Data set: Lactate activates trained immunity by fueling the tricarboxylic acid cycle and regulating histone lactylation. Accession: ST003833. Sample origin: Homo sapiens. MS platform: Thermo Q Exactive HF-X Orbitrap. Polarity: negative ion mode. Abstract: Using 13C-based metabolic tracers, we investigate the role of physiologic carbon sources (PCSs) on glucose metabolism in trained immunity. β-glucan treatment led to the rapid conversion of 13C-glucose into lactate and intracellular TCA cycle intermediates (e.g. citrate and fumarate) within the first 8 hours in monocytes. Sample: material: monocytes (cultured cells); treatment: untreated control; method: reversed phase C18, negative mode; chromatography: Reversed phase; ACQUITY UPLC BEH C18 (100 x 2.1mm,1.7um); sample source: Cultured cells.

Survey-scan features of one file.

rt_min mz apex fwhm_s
12.79 803.527 3.8e3 9
12.79 1020.585 3.2e3 11
12.82 815.559 3.1e4 6
12.82 941.792 2.0e4 13
12.82 924.595 1.9e4 21
12.82 766.507 1.9e4 6
12.82 677.527 1.8e4 36
12.82 870.587 1.7e4 8
12.82 888.548 1.6e4 6
12.82 1040.547 1.5e4 11
12.82 859.540 1.3e4 15
12.82 930.553 1.3e4 6
12.82 932.574 1.3e4 6
12.82 971.818 1.2e4 5
12.82 823.556 1.2e4 6
12.82 990.572 1.2e4 7
12.82 700.534 1.2e4 5
12.82 880.573 1.2e4 14
12.82 777.513 1.2e4 6
12.82 809.524 1.1e4 13
12.82 1030.528 1.1e4 6
12.82 976.557 1.1e4 6
12.82 884.588 9.9e3 7
12.82 911.510 8.6e3 7
12.82 951.466 8.0e3 6
12.82 1005.807 7.6e3 35
12.82 829.491 6.7e3 7
12.82 874.489 6.3e3 8
12.82 943.796 5.0e3 8
12.82 926.520 4.5e3 11
12.82 936.565 3.8e3 9
12.85 819.523 1.7e4 8
12.85 867.453 1.0e4 5
12.85 909.552 6.5e3 10
12.86 1013.749 1.2e4 2
12.86 964.327 3.5e3 2
12.87 923.511 5.8e3 9
12.90 652.329 1.1e3 2
12.94 831.600 1.5e3 4
12.98 874.567 3.0e3 6
